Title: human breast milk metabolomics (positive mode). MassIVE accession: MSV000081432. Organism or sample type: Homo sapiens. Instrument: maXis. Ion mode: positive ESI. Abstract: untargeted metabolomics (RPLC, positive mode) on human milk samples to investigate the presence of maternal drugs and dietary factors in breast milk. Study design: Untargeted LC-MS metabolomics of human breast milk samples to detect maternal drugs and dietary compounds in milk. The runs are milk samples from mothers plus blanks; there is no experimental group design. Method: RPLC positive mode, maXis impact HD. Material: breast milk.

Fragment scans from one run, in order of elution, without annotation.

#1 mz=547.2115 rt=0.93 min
mz,intensity
188.070,999
205.097,228
146.059,175
189.073,165
144.079,95
159.100,74
289.137,71
321.134,71
189.003,70
261.059,69
147.063,65
277.024,64
414.704,64
249.062,63
373.050,61
429.043,61
441.154,60
251.102,58
206.100,57
190.068,55
76.913,54
342.856,52
236.990,50
544.936,50
214.972,49
296.850,49
386.914,49
160.092,48
243.050,47
322.104,47
418.253,47
497.749,46
493.995,45
473.993,44
359.872,43
398.999,43

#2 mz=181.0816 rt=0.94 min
mz,intensity
124.050,999
97.969,219
131.973,219
78.038,139
139.971,136
113.963,119
161.056,114
144.048,101
112.952,96
132.973,95
96.970,93
120.983,92
168.923,92
80.048,88
142.058,88
159.968,88
166.026,88
163.063,85
125.062,77
98.046,69
129.953,64
148.980,62
168.040,56
150.964,47

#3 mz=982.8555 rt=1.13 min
mz,intensity
274.093,999
204.087,748
292.103,384
366.137,361
657.236,348
197.043,220
168.065,211
138.056,183
495.185,183
167.033,129
186.076,116
179.034,113
367.144,107
275.095,103
256.084,92
214.066,89
933.323,88
948.336,79
730.227,75
658.235,70
937.546,68
293.106,66
772.415,59
120.845,56
187.082,55
204.057,55
276.096,55
205.084,54
800.685,54
274.037,53
144.070,52
314.092,52
140.030,51
238.068,50
256.120,50
559.858,49

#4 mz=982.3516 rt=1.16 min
mz,intensity
274.091,999
204.086,846
292.103,564
168.065,563
366.142,471
657.234,464
138.055,337
167.033,243
275.094,224
205.085,180
367.142,156
186.076,144
495.182,129
197.040,122
658.235,122
276.102,114
256.084,106
220.067,100
214.069,87
819.296,85
215.052,82
90.093,81
816.870,81
142.046,75
657.320,74
310.113,73
459.171,72
657.385,70
749.821,70
93.045,66
248.006,66
357.666,66
165.911,65
496.176,65
109.032,64
196.066,64

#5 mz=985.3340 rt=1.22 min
mz,intensity
274.092,999
366.139,493
204.088,402
657.235,322
292.102,315
168.066,228
138.054,224
186.076,201
658.236,193
197.046,185
167.033,164
205.090,164
256.082,118
215.059,115
454.155,104
179.035,98
275.096,95
367.147,92
933.368,91
121.027,75
257.082,70
495.182,67
276.099,65
933.324,63
154.060,62
293.105,61
150.057,56
200.118,56
365.099,56
948.354,54
84.043,53
106.039,53
155.044,53
180.031,51
845.993,50
173.134,49

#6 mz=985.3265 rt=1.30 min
mz,intensity
274.092,999
366.137,824
292.102,741
204.087,396
138.054,272
168.065,257
186.075,256
657.233,251
275.094,237
167.032,161
205.089,155
495.178,150
658.238,115
215.055,112
528.196,109
256.077,100
169.069,96
126.055,91
197.044,83
238.068,79
367.146,77
731.222,76
293.107,76
659.227,76
214.071,66
934.318,65
179.033,60
126.026,59
496.183,58
139.059,57
182.080,56
186.101,56
239.091,55
273.879,55
694.778,52
168.041,51

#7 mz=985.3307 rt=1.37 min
mz,intensity
274.091,999
204.087,504
366.140,262
292.104,251
168.064,219
657.239,218
197.047,192
275.096,166
167.034,138
138.055,134
367.144,121
186.076,118
215.054,118
293.103,115
495.183,99
172.062,82
256.076,81
658.235,80
126.055,75
368.139,70
365.106,68
459.146,68
496.184,64
102.063,62
497.190,61
168.040,59
233.089,59
819.280,59
144.066,56
205.085,56
773.682,55
79.868,54
661.290,54
215.087,53
223.095,53
226.080,53

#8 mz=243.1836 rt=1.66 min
mz,intensity
102.091,999
123.117,303
84.080,157
128.108,115
184.169,73
81.070,62
79.053,57
103.095,48
95.087,46
124.121,44
101.022,33
108.090,29
185.170,23
241.148,23
91.020,22
98.977,22
110.097,22
144.109,22
121.100,21
141.114,21
144.978,20
96.086,19
85.062,19
85.084,17
135.088,17
102.030,16
119.084,16
184.221,16
93.070,16
94.068,16
82.076,15
122.112,15
156.152,15

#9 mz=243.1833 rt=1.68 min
mz,intensity
102.091,999
123.117,388
128.108,151
84.081,123
103.094,98
81.069,75
121.102,45
101.021,40
105.071,34
184.170,32
95.086,30
110.098,27
85.030,22
116.107,19
73.898,19
83.943,18
57.038,18
123.139,18
143.090,18
106.951,17
133.002,17
84.010,16
108.079,16
124.121,16
241.137,16
109.086,16
85.083,16
79.055,16

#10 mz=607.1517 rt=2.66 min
mz,intensity
301.073,999
302.074,226
303.071,111
329.068,96
319.082,74
330.072,65
146.065,49
226.027,36
331.233,35
310.151,32
552.017,32
155.101,31
208.939,31
430.163,30
516.477,30
432.211,30
112.056,29
395.896,29
202.102,27
182.112,26
223.250,26
418.046,26
460.181,25
488.527,25
534.306,24
227.032,24
314.963,23
247.087,23
398.035,23
123.056,22
329.132,22
327.097,22
320.085,22
169.135,21
467.184,21
506.940,21

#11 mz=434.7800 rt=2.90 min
mz,intensity
202.109,999
102.091,365
145.049,273
123.117,192
402.210,123
136.062,116
243.140,100
203.111,98
284.184,93
324.215,93
314.949,92
136.928,88
205.998,85
128.092,84
201.126,83
135.115,81
294.980,81
313.212,79
165.072,78
198.165,78
317.051,78
193.138,77
363.199,77
252.117,74
397.068,74
285.178,72
303.920,71
219.061,69
277.004,69
303.203,69
191.069,67
365.097,67
315.079,66
385.273,66
375.122,65
128.108,64

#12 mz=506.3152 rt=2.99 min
mz,intensity
133.085,999
89.060,621
145.088,309
195.121,211
345.180,153
490.292,141
386.058,130
445.960,125
163.060,117
265.950,114
146.093,113
320.985,111
278.110,108
115.080,106
140.075,106
323.168,106
101.057,103
119.047,103
198.125,103
90.062,100
98.028,100
363.968,100
210.137,99
147.087,97
333.150,97
409.257,97
164.934,94
176.990,94
102.061,92
109.067,92
283.172,92
312.153,92
133.117,91
183.151,91
357.200,91
157.087,89
